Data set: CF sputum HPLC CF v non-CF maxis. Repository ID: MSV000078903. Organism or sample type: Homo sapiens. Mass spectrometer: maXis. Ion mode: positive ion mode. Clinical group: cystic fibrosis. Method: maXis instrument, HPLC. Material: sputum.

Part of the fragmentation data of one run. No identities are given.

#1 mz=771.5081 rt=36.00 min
125.0027 6
133.0865 6
184.0737 100
221.1419 4
226.9494 15
318.2610 5
362.9255 17
430.9093 5
768.5884 4
768.6132 5

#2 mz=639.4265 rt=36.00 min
133.0847 23
195.8022 21
226.9498 45
249.1352 22
291.2284 21
301.1415 38
357.3528 22
635.4317 76
636.4355 100
637.4467 51

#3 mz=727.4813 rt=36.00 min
186.0764 24
337.2806 42
339.2907 100
362.2753 27
390.2794 39
542.4921 39
666.4788 97
667.4830 45
724.5370 38
725.5532 26

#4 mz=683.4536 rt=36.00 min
146.9821 71
213.1107 46
226.9501 100
242.9235 48
293.2348 67
365.3639 50
380.3464 46
411.3518 46
422.6583 46
487.2725 58

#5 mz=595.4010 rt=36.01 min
104.1069 100
105.1101 30
115.0851 21
158.9672 22
184.0726 39
338.2626 15
526.2986 15
592.4072 56
592.4598 24
593.4048 19

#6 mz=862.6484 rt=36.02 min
264.2683 57
265.2712 10
282.2802 6
490.4924 3
502.4992 20
503.5006 9
520.5082 100
521.5128 40
522.5173 12
844.6179 7

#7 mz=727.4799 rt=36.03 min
120.9659 45
164.0102 46
184.0772 29
247.2053 27
339.2897 100
542.4931 35
543.4986 40
666.4960 27
667.4860 34
725.5539 35

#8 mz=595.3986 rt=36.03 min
104.0467 11
104.1067 100
106.1111 11
115.0829 10
177.1117 10
184.0739 30
281.0536 10
592.4084 19
592.4702 10
593.4596 27

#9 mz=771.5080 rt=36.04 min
133.0871 4
177.1104 4
184.0732 100
185.0767 5
226.9506 14
362.9265 8
430.9173 6
431.9252 3
709.5184 4
710.5109 3

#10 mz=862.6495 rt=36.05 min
264.2679 43
265.2704 9
282.2785 9
502.4981 19
503.5003 8
504.5134 3
520.5085 100
521.5110 41
522.5126 9
844.6172 7

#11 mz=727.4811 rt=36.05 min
164.0090 38
226.9533 39
337.2697 55
339.2873 55
340.2942 47
390.2726 35
542.4834 55
666.4811 100
667.4796 36
725.5776 78

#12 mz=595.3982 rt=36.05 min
104.1076 100
134.0888 20
184.0719 27
185.0812 22
227.2048 40
592.4127 65
592.4794 37
593.3818 23
593.4178 22
593.4714 37

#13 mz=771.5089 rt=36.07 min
146.9831 4
158.9621 5
184.0733 100
185.0774 10
220.1263 3
226.9537 12
292.2411 3
294.9407 5
362.9314 10
430.9157 4

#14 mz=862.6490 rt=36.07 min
264.2686 51
265.2727 14
282.2791 9
490.4966 5
502.4992 14
503.5011 7
520.5096 100
521.5121 41
522.5159 7
844.6135 7

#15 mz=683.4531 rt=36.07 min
133.0881 88
184.0723 66
204.1517 63
226.9526 68
411.1001 100
413.0910 88
487.2744 66
546.3522 78
614.4377 71
681.4025 76

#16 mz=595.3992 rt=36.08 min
104.1067 100
105.1122 19
158.9645 21
163.1275 16
184.0740 36
227.2015 23
281.0602 21
592.4135 64
592.4670 23
593.4128 42

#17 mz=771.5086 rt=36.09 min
133.0852 4
146.9772 4
158.9648 6
184.0737 100
185.0747 8
226.9509 15
319.2530 4
362.9254 11
430.9138 6
769.6006 5

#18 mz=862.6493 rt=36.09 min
264.2693 58
265.2721 11
282.2810 6
502.4996 19
503.4993 5
520.5085 100
521.5114 42
522.5153 6
844.6188 6
845.6164 5

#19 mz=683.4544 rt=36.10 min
158.9722 45
177.1147 38
184.0738 52
226.9509 69
283.2576 38
293.2365 43
411.0964 100
412.0896 52
487.2723 53
555.3701 40

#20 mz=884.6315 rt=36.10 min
226.9527 100
227.1226 32
265.9665 33
362.9333 45
364.7333 35
476.2429 48
546.3518 53
629.8698 39
815.5097 52
816.5196 44

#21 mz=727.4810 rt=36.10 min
164.0055 58
175.0934 39
184.0744 35
226.9523 34
273.2197 40
339.2890 100
542.4930 60
666.4793 67
667.4855 47
725.5638 47

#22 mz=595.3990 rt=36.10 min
104.1068 100
115.0868 11
158.9622 11
184.0722 41
226.9488 17
291.2364 11
592.4197 44
592.4716 14
593.4251 24
593.4675 22

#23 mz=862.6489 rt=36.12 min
264.2686 42
265.2720 12
282.2807 6
490.5049 4
502.4992 19
503.5005 8
520.5074 100
521.5115 37
522.5125 10
844.6141 6

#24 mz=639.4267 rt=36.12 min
89.0643 70
133.0846 70
166.0937 80
283.0233 80
311.2330 80
405.0893 70
635.4601 70
636.4360 83
637.1079 100
637.4362 80

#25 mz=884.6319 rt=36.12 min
184.0683 54
226.9550 94
281.1000 86
311.0752 66
404.9013 60
546.2698 63
546.3554 100
615.3299 51
746.5021 57
750.3148 57

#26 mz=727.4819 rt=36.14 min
133.0856 44
164.0066 83
184.0742 29
226.9504 39
339.2904 71
340.2884 31
542.4871 100
666.4858 83
667.4781 55
725.5544 83

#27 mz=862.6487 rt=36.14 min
264.2685 58
265.2711 10
282.2786 5
502.4974 28
503.5006 11
520.5080 100
521.5103 51
522.5160 12
682.5663 4
844.6156 6

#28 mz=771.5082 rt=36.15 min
158.9648 7
184.0737 100
185.0756 8
186.0796 4
226.9504 11
294.9383 4
362.9225 12
430.9103 7
709.5182 5
768.5870 5

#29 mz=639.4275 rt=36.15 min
135.0874 58
165.0961 58
184.0704 100
226.9541 74
242.9201 58
366.8851 56
636.4494 70
637.1041 81
637.3859 70
637.4339 93

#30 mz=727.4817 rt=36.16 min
146.9859 31
164.0088 40
184.0730 29
226.9460 28
339.2878 100
542.4930 50
543.4921 34
666.4830 85
667.4819 61
725.5463 34

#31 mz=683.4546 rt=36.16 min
133.0846 98
134.0842 51
177.1083 53
178.1147 47
226.9490 100
242.9420 51
264.2620 49
345.2344 51
349.1648 49
679.4574 45

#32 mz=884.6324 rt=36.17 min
226.9621 100
336.9437 70
430.9166 48
614.4520 48
625.3570 85
682.2275 70
683.4592 59
746.4945 70
815.4896 59
878.9734 70

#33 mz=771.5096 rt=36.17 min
158.9635 4
184.0739 100
185.0747 8
226.9504 22
362.9281 8
430.9144 4
709.5086 3
769.5606 4

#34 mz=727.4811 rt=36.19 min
146.9816 38
164.0071 38
184.0722 35
335.2745 34
339.2882 77
542.4926 75
543.4904 46
588.5495 34
666.4861 100
725.5587 39

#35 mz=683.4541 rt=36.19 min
104.1061 95
158.9647 92
184.0749 71
216.0375 66
267.1772 79
295.1581 60
327.2093 74
368.1623 60
401.2382 60
411.1018 100

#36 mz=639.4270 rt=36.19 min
158.9640 55
174.9960 45
177.1077 100
226.9511 64
274.1340 50
289.1468 45
335.2126 48
357.7504 52
365.1385 68
624.2093 52

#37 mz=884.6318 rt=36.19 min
200.9544 73
226.9458 85
235.1196 81
337.0898 85
488.1830 81
502.2963 73
546.3677 73
667.4828 100
769.5848 81
816.5901 65

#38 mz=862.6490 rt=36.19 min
264.2686 54
265.2722 10
502.4985 21
503.5044 7
504.5096 3
520.5080 100
521.5120 38
522.5175 9
844.6033 8
845.6142 4

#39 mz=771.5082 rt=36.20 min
146.9816 4
158.9621 5
184.0736 100
185.0779 7
226.9507 15
294.9330 5
362.9308 7
430.9084 6
498.9091 3
566.8862 3

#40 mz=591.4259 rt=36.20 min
104.1069 100
121.0657 27
133.0858 33
165.0917 41
177.1142 21
184.0726 30
185.0759 21
209.1142 19
291.2318 39
292.2322 15

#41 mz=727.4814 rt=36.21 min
133.0885 37
164.0079 33
184.0753 28
186.0768 27
339.2871 52
542.4885 70
543.4947 39
666.4849 100
667.4890 33
725.5537 42

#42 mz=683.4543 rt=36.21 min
133.0869 55
147.0375 53
184.0764 55
226.9562 65
244.1644 59
251.2546 53
291.2362 65
311.2892 69
401.2332 98
555.3701 100

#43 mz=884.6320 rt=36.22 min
151.0763 39
158.9671 43
226.9464 100
227.9561 37
232.1354 53
349.2502 45
408.9277 49
430.9174 45
552.3038 39
846.0845 41

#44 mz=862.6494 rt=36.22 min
264.2685 50
265.2722 8
282.2787 4
502.4999 15
503.5010 6
520.5082 100
521.5104 37
522.5136 11
844.6051 5
845.6176 5

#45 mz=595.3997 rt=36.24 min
104.1071 100
155.0684 15
184.0731 26
415.2276 10
538.4313 11
591.4045 11
592.4079 63
592.4785 13
593.3547 14
593.4094 29

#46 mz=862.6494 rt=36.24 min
264.2686 53
265.2712 7
282.2792 6
502.4990 20
503.5024 7
520.5081 100
521.5141 46
522.5141 9
538.5210 5
844.6135 9

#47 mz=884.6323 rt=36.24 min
158.9596 46
217.1228 54
226.9457 100
259.1787 59
273.1998 54
339.9464 56
349.1733 66
430.9087 56
452.1631 66
546.3535 49

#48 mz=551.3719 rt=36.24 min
199.0911 23
226.9577 23
270.2752 37
273.1111 21
287.1454 32
365.3066 22
419.2724 23
493.5345 21
548.3807 100
549.3936 51

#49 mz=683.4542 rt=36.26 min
104.1074 43
124.0842 39
133.0876 59
175.0933 41
226.9532 100
291.2290 43
319.1819 39
411.2308 39
413.1723 39
427.2607 39

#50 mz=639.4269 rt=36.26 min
122.0661 37
133.0847 41
134.0914 37
160.9738 41
195.1545 41
226.9554 100
228.9569 39
301.1440 58
365.1266 58
636.4294 58

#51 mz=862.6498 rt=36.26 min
264.2694 54
265.2727 12
282.2785 5
502.4989 19
503.5010 9
520.5092 100
521.5123 43
522.5120 11
844.6164 6
845.6180 4

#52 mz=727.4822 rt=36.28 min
133.0901 36
146.9815 28
164.0088 59
184.0716 42
339.2890 73
542.4937 46
666.4850 100
667.4858 69
724.5254 35
725.5558 69

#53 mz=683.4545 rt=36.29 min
104.1055 56
133.0847 100
134.0934 60
158.9636 53
184.0731 51
200.0958 51
226.9478 86
254.1528 53
283.2732 84
680.4791 63

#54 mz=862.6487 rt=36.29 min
264.2685 42
265.2705 10
282.2792 7
502.4994 21
503.5008 8
504.5062 3
520.5085 100
521.5112 47
522.5134 8
844.6169 8

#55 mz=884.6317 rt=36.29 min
184.0777 100
226.9458 46
294.9395 71
401.2175 82
430.9198 64
440.2536 82
504.2900 79
514.8815 96
783.9970 86
881.5574 68

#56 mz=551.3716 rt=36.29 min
124.9983 32
200.0997 40
260.9101 30
270.2824 43
287.1355 38
321.1381 32
474.0285 30
502.7643 32
548.3859 100
549.3826 74

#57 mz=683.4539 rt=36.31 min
97.0288 39
104.1095 41
133.0847 100
146.9797 56
178.1227 67
226.9502 90
247.2184 43
294.9292 48
341.1977 43
408.3693 41

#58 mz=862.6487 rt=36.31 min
252.2686 3
264.2680 60
265.2723 8
282.2790 6
502.4991 18
503.5018 6
520.5091 100
521.5120 36
522.5146 8
844.6157 5

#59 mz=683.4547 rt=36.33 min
117.0921 44
132.0705 29
148.0953 32
174.9381 32
177.1137 100
184.0737 38
264.2681 43
268.1236 30
291.2350 30
594.8105 30

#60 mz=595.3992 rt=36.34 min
104.1066 100
158.9607 15
184.0731 19
226.9487 25
337.2795 20
591.4186 14
592.4152 23
592.4654 26
593.4064 16
593.4861 14

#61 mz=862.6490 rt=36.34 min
264.2693 42
265.2711 11
282.2784 6
502.4972 17
503.4992 6
504.5135 3
520.5084 100
521.5107 43
522.5164 9
844.6146 8

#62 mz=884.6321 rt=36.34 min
157.1051 100
226.9535 68
311.2927 68
362.9322 82
419.1814 68
446.8816 75
494.1442 71
498.9109 75
538.5052 71
824.6404 71

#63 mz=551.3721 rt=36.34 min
155.0758 16
222.2175 16
226.9543 15
270.2732 17
275.2047 28
321.1452 25
438.4156 18
548.3878 100
549.3286 16
549.3862 30

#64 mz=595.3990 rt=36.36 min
104.1071 100
105.1099 13
167.9799 16
184.0739 13
226.9517 16
317.1215 18
526.2835 12
527.2940 15
592.4725 32
593.4766 21

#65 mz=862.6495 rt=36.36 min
264.2682 56
265.2743 17
282.2779 6
502.4988 22
503.5005 8
520.5080 100
521.5108 51
522.5159 8
844.6071 7
845.6243 4

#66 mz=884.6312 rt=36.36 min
226.9541 58
337.9444 50
405.9221 53
419.1923 50
430.9313 100
470.3648 58
472.9122 63
475.5358 55
527.2933 58
613.2997 58

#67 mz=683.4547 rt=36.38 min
135.0898 57
137.1053 67
149.0962 64
226.9482 76
266.1740 90
276.9357 57
283.2563 69
291.2295 100
292.2415 90
619.3954 62

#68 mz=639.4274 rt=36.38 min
104.1075 49
127.1479 55
158.9596 69
226.9534 100
237.1512 49
242.9203 71
292.2359 49
301.1404 86
302.1462 51
365.1469 65

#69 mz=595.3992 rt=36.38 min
104.1060 100
105.1079 34
106.1192 28
184.0750 60
185.0758 40
283.0233 28
465.2392 59
526.2962 42
592.4109 33
592.4780 44

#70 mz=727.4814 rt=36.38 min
120.9659 30
184.0722 86
226.9509 49
337.2686 38
339.2870 59
542.4874 35
543.4979 41
666.4818 100
681.4786 39
725.5602 34

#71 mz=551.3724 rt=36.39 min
184.0721 16
184.1061 15
265.1047 13
271.1499 13
309.2764 14
362.9395 14
465.2417 19
509.2726 12
548.3842 100
549.3869 28

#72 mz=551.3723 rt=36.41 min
184.0793 15
195.0100 12
199.1041 13
203.0396 13
379.1678 12
380.1678 14
544.6307 11
548.1840 11
548.3846 100
549.3865 43

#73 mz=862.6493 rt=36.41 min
264.2681 45
265.2715 13
282.2809 6
490.4968 5
502.4975 20
503.5026 7
520.5071 100
521.5107 46
522.5181 4
844.6078 5

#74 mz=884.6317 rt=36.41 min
184.0925 80
226.9483 72
362.9319 72
401.9264 80
430.9009 76
482.3273 100
485.3798 100
498.9096 56
555.3684 76
818.4248 60

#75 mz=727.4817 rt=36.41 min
184.0725 34
226.9536 24
279.2712 22
339.2867 82
361.2777 21
542.4924 40
543.4949 16
666.4793 100
668.5029 17
725.5502 28

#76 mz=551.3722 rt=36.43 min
120.9702 10
158.9626 11
199.0943 13
378.4138 8
466.2559 8
485.0732 10
519.0443 8
547.3779 12
548.3843 100
549.3915 27

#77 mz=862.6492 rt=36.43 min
264.2683 55
265.2711 7
502.4964 20
503.5042 8
520.5085 100
521.5120 44
522.5128 10
538.5163 4
844.6181 7
845.6177 4

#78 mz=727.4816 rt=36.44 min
146.9850 37
226.9547 36
227.9501 29
337.2740 54
339.2881 80
390.2749 42
542.4940 83
666.4830 100
667.4739 74
725.5609 80

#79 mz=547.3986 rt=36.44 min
104.1054 77
121.0651 40
133.0857 88
147.0794 47
165.0901 51
177.1127 46
247.2052 47
291.2320 76
459.2445 62
487.2796 100

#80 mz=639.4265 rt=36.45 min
133.0882 49
226.9473 82
255.2303 52
301.1385 100
359.2294 61
365.1362 72
373.3145 44
430.9132 44
553.2900 46
637.0195 44

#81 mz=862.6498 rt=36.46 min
252.2690 4
264.2679 55
265.2718 12
282.2791 5
502.4969 25
503.5016 7
520.5074 100
521.5121 34
522.5136 7
844.6168 8

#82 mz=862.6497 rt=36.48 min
264.2685 43
265.2726 8
282.2781 7
490.4940 4
502.4995 25
503.5001 11
520.5081 100
521.5128 40
522.5141 9
844.6122 7

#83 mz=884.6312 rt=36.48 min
158.9660 83
212.2061 66
226.9512 59
227.1435 69
358.3597 66
362.9281 83
430.9106 69
606.1472 66
614.4485 55
817.4176 100

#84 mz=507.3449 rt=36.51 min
120.9668 47
341.3103 100
342.3092 27
381.3030 21
443.2451 25
444.2559 19
461.2655 100
462.2669 50
504.3629 84
505.3620 23

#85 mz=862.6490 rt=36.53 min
264.2681 49
265.2699 5
282.2796 7
490.4948 5
502.5002 16
503.5021 9
520.5084 100
521.5107 36
522.5138 10
844.6120 8

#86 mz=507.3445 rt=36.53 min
195.0018 16
341.3073 34
342.3117 14
443.2523 16
444.2576 16
461.2651 100
462.2687 50
463.2624 20
504.3552 55
505.3619 18

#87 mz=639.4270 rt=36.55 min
133.0869 83
177.1111 58
226.9514 100
301.1386 79
309.2810 34
341.2052 32
365.1319 61
403.2392 34
447.2561 34
581.3839 34

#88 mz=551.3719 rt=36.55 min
142.0621 52
170.0918 55
184.0727 88
214.0842 50
218.1202 45
271.1501 42
294.2401 52
466.2521 58
548.3811 100
549.3756 45

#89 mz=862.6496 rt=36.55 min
264.2685 54
265.2704 10
282.2810 8
490.4970 5
502.4962 24
503.5022 7
520.5087 100
521.5115 49
522.5142 11
844.6123 7

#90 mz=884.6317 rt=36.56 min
139.0748 56
362.9290 58
469.9341 56
474.9294 56
526.3582 56
540.8842 58
547.3607 69
591.1124 56
614.3326 100
615.4487 56

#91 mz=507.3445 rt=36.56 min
120.9650 23
195.0010 21
341.3046 32
342.3081 17
367.3154 18
443.2563 30
461.2634 100
462.2656 42
504.3600 49
505.3583 24

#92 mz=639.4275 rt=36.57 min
117.0900 38
184.0711 56
226.9523 78
291.2307 44
301.1418 100
364.2773 32
365.1362 67
635.7612 33
637.3788 37

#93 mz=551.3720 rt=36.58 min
104.1067 43
158.9672 36
184.0713 100
186.0826 63
271.1548 28
321.1420 33
468.1298 28
489.2884 28
548.3818 32
549.3967 30

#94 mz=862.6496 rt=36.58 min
264.2686 48
265.2701 7
282.2796 6
502.4971 13
503.5010 6
520.5084 100
521.5128 33
522.5156 8
844.6161 5
845.6085 3

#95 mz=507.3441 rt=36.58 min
164.0090 20
195.0025 30
230.1045 13
341.3034 58
342.3106 35
367.3212 16
461.2636 100
462.2663 55
504.3569 71
505.3610 32

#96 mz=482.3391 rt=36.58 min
113.1321 11
124.0158 7
137.1372 6
155.0094 7
173.0198 6
216.0623 7
310.3096 17
341.3042 100
342.3081 20
343.3171 10

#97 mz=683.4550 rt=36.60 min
104.1062 84
133.0869 84
192.1085 60
226.9504 84
247.2076 72
250.2619 81
402.2309 84
487.2877 63
546.3432 100
614.4965 60

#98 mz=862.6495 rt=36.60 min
264.2688 42
265.2720 7
282.2766 7
502.4965 17
503.5068 4
520.5088 100
521.5113 32
522.5118 4
844.6154 4
845.6265 4

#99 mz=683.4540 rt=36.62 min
104.1066 90
128.1519 41
134.0934 71
165.0910 65
177.1142 43
183.1739 40
184.0746 59
401.2345 69
546.3520 100
663.4565 62

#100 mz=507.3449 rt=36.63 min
194.9989 37
230.1152 12
341.3046 63
342.3063 23
367.3252 15
443.2544 14
461.2630 100
462.2666 78
504.3599 60
505.3611 41

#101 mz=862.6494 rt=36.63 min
264.2682 51
265.2719 10
282.2790 6
502.4987 13
503.4977 9
520.5073 100
521.5127 39
522.5145 12
844.6172 6
845.6157 4

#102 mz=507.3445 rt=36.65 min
120.9651 21
195.0035 27
341.3043 39
342.3069 30
367.3112 16
443.2507 17
461.2644 100
462.2693 43
504.3583 67
505.3611 39

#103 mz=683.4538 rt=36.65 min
104.1069 100
184.0736 34
184.1303 23
226.9536 30
255.1615 24
366.9118 24
401.2355 36
487.2867 32
546.3497 50
547.3578 36

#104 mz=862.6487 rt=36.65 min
264.2687 41
265.2722 6
282.2783 6
490.4941 4
502.4967 16
503.5018 4
520.5071 100
521.5113 40
522.5107 5
844.6177 5

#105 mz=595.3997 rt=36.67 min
104.1083 100
301.1365 48
315.1832 28
465.2389 34
526.2866 98
527.2921 43
575.0931 23
592.4648 28
592.5019 50
593.4819 25

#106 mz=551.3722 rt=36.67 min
155.0708 18
184.0748 100
200.0965 26
226.9463 28
274.1436 18
292.2297 18
365.2989 24
377.2080 19
466.2487 22
489.2932 19

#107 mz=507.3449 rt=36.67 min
120.9670 23
195.0034 36
341.3026 55
342.3103 51
443.2550 19
461.2639 100
462.2656 53
463.2722 14
504.3596 54
505.3599 30

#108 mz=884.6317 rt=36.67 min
184.0725 39
226.9543 71
341.2966 41
352.2824 42
526.2891 53
544.2594 41
546.3521 100
547.3363 59
547.3682 58
614.3419 63

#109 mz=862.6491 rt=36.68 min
264.2688 43
265.2708 12
282.2776 5
502.4982 15
503.5012 5
520.5081 100
521.5125 42
522.5142 8
682.5525 3
844.6125 7

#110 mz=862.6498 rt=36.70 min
264.2693 43
265.2730 8
490.4978 4
502.4971 12
503.5016 8
520.5088 100
521.5118 38
522.5156 9
682.5602 4
844.6101 7

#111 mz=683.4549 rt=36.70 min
133.0868 31
184.0710 33
226.9561 35
248.2101 22
355.2426 23
465.2389 35
487.2816 53
526.2820 23
546.3516 100
547.3563 35

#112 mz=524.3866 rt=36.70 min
104.1073 46
125.0000 4
167.9798 4
184.0737 100
185.0765 11
258.1101 5
341.3036 6
465.2329 7
506.3571 3

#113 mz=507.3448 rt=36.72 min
120.9661 14
195.0046 23
341.3017 34
342.3079 18
443.2533 11
461.2620 100
462.2688 39
463.2738 10
504.3592 23
505.3640 13

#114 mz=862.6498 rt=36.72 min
264.2687 59
265.2714 14
282.2779 8
502.4962 24
503.5023 7
504.5117 5
520.5085 100
521.5104 50
522.5131 11
844.6103 8

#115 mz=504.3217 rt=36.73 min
120.9666 17
176.9902 7
195.0039 15
341.3051 44
342.3086 17
381.3000 10
443.2526 15
461.2644 100
462.2674 28
463.2720 10

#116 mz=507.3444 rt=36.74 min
120.9660 18
145.9982 13
195.0019 21
341.3056 47
342.3091 15
367.3237 15
381.2986 11
461.2632 100
462.2676 48
504.3583 24

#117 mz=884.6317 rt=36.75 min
226.9503 48
234.1786 34
242.9389 32
265.9665 39
277.1938 34
294.9429 34
338.9686 34
526.2797 35
546.3479 100
547.3774 52

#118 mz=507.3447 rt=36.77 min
120.9649 14
195.0017 18
341.3050 38
342.3075 17
381.3020 17
443.2566 21
444.2528 16
461.2638 100
462.2669 48
504.3573 17
